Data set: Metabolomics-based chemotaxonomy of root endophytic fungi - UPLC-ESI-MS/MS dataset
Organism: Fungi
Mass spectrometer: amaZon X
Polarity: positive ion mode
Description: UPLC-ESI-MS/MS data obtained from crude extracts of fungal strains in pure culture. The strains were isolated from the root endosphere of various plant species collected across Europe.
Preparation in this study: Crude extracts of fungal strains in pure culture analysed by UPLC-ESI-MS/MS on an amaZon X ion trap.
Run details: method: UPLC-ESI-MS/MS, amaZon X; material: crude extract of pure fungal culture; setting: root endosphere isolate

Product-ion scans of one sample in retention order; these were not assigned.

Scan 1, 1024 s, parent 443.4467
质荷比,相对强度
427.321,16
426.258,19
425.225,15
424.327,10
423.318,24
399.357,9
386.200,7
364.898,7
342.178,6
335.067,6
332.079,6
315.129,11
311.344,7
308.758,9
306.803,14
262.059,6
261.066,100
189.025,7

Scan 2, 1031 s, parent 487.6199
质荷比,相对强度
471.264,26
470.484,12
459.194,9
454.304,9
442.269,12
441.295,28
431.364,11
429.398,9
420.745,9
415.093,11
400.376,9
399.272,12
360.165,11
359.245,11
349.932,14
315.053,14
306.114,23
305.119,100

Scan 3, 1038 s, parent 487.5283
质荷比,相对强度
471.317,17
470.334,7
469.244,14
468.191,6
443.345,9
441.298,13
429.331,9
419.135,5
407.241,5
396.335,11
387.301,5
363.209,5
335.134,6
315.093,10
305.113,100
304.278,5
280.111,6
177.006,6

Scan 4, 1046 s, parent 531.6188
质荷比,相对强度
515.335,12
514.277,8
513.292,9
487.375,8
485.294,9
472.218,8
463.061,13
402.866,11
372.251,9
350.297,8
349.141,100
337.117,8
322.085,8
318.156,8
317.172,50
237.168,10
226.874,8
195.109,15

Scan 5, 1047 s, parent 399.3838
质荷比,相对强度
381.178,11
343.139,9
342.315,17
341.367,100
340.341,11
327.324,18
315.280,13
314.188,12
313.108,16
299.055,16
287.036,8
284.347,9
256.302,10
256.118,9
217.088,26
212.162,7
131.154,31
130.134,53

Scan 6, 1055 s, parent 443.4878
质荷比,相对强度
441.278,15
426.332,9
425.203,12
424.234,11
423.185,9
421.697,8
415.233,7
398.143,7
397.245,11
386.120,6
374.283,7
344.242,6
343.185,6
308.820,21
306.764,29
293.085,8
262.114,7
261.068,100

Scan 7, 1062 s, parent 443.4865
质荷比,相对强度
430.812,8
427.236,7
426.432,8
425.257,12
424.332,7
398.230,10
374.757,14
343.091,7
341.274,7
324.178,7
315.126,13
308.775,46
306.825,49
301.250,10
261.060,100
256.063,8
226.873,14
158.973,8

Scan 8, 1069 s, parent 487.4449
质荷比,相对强度
478.226,27
476.721,17
471.215,21
468.191,26
441.233,15
439.475,16
420.843,22
416.267,15
389.276,14
346.114,13
339.190,17
338.166,15
337.255,21
333.178,13
315.159,14
306.175,15
305.110,100
298.164,13

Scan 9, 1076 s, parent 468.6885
质荷比,相对强度
433.757,63
433.237,29
427.306,24
426.238,32
419.296,23
413.242,25
412.205,35
399.199,25
384.216,22
376.256,23
341.209,28
340.292,27
339.135,100
338.103,30
337.179,76
335.145,41
327.209,30
299.263,33

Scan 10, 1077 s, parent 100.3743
质荷比,相对强度
100.695,100

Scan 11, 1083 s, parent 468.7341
质荷比,相对强度
433.859,25
433.292,59
427.270,25
426.253,31
420.764,24
419.796,39
419.332,30
413.821,26
412.224,30
405.191,25
399.204,22
339.153,100
337.133,95
335.165,29
328.167,23
323.156,21
300.173,28
299.232,52

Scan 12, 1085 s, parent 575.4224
质荷比,相对强度
565.867,8
556.512,16
554.298,7
553.419,12
552.620,10
547.148,7
546.830,9
533.368,18
527.838,7
516.374,19
515.404,100
466.761,10
455.335,10
393.206,10
392.209,8
317.227,7
295.133,7
291.179,11

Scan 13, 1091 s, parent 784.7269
质荷比,相对强度
779.488,49
774.499,42
766.076,49
765.629,59
764.635,100
764.271,46
763.711,90
758.759,41
754.838,41
747.434,50
737.352,43
733.366,44
723.172,40
653.209,38
644.528,53
643.459,65
501.398,47
394.209,38

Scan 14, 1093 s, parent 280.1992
质荷比,相对强度
262.112,4
261.174,5
252.081,5
249.102,6
243.189,6
232.042,4
230.066,7
182.022,19
181.102,11
180.039,100
164.010,4
154.031,7
153.028,11
150.061,5
149.046,6
136.037,4
135.088,6
121.036,4

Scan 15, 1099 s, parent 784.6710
质荷比,相对强度
764.671,76
764.239,69
763.874,62
756.947,55
752.334,53
747.898,64
743.318,57
740.295,100
739.364,92
720.659,50
684.013,46
644.480,76
643.632,45
643.459,78
622.906,46
600.590,71
599.498,81
525.316,65

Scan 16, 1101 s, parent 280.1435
质荷比,相对强度
261.184,4
252.125,7
249.105,6
248.076,7
236.122,3
220.171,4
192.022,4
188.022,5
182.051,13
181.036,3
180.031,100
168.020,3
153.989,3
153.040,12
150.041,3
148.966,3
120.036,4
109.145,4

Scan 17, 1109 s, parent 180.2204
质荷比,相对强度
177.959,24
161.901,72
160.969,100
159.999,39
158.928,25
156.987,19
155.879,26
153.064,83
147.995,21
138.039,30
120.057,27
100.041,29

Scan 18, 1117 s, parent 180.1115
质荷比,相对强度
177.929,29
173.991,6
163.897,4
161.840,6
160.960,25
159.912,100
158.830,13
153.067,6
152.903,6
119.991,4

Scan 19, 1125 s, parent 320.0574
质荷比,相对强度
317.972,17
315.964,13
308.144,10
299.826,10
297.806,13
295.866,11
294.830,11
291.761,26
291.098,8
290.082,100
289.805,16
288.922,8
288.118,21
272.044,10
191.959,27
190.062,13
161.959,50
160.991,8

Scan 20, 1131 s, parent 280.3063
质荷比,相对强度
277.836,4
276.922,6
275.887,5
262.089,3
261.141,3
249.103,11
248.154,3
208.019,3
188.085,3
183.943,4
182.057,27
181.034,3
180.019,100
177.953,3
153.969,4
153.032,19
149.982,6
133.100,3

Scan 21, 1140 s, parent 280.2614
质荷比,相对强度
276.893,6
275.959,8
264.931,4
262.234,5
261.206,6
252.048,8
249.087,6
248.063,5
230.080,10
182.062,14
180.944,5
180.003,100
178.058,4
167.997,5
153.980,4
153.017,13
123.071,4
109.140,4

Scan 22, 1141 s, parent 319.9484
质荷比,相对强度
318.128,6
317.090,7
307.957,5
302.163,9
301.067,14
297.733,17
297.124,5
295.745,12
291.784,14
290.098,100
288.078,13
272.086,12
219.035,5
191.950,35
190.074,11
189.933,23
161.971,20
160.997,7

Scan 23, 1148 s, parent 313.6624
质荷比,相对强度
303.155,22
301.272,33
289.826,24
276.126,28
271.928,24
267.029,23
257.210,40
239.152,55
238.876,20
238.161,38
163.204,32
139.028,21
125.078,52
123.083,23
110.986,18
109.122,100
107.084,21
103.123,27

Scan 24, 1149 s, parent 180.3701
质荷比,相对强度
162.023,11
160.921,100
159.963,44
159.833,94
158.865,74
156.824,2
152.986,48
149.990,37
147.991,30
139.962,47
111.985,8

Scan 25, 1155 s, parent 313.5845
质荷比,相对强度
296.289,49
295.281,51
277.240,26
258.209,28
257.218,61
239.252,51
220.082,20
214.976,27
197.006,24
193.055,47
174.053,23
140.053,26
137.097,41
134.998,23
125.152,24
123.125,31
109.112,100
105.115,19

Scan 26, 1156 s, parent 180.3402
质荷比,相对强度
177.865,6
164.990,17
160.937,100
159.904,71
158.866,71
155.825,36
153.189,5
152.886,26
148.991,14
147.960,60
137.959,28
123.052,8
119.975,24
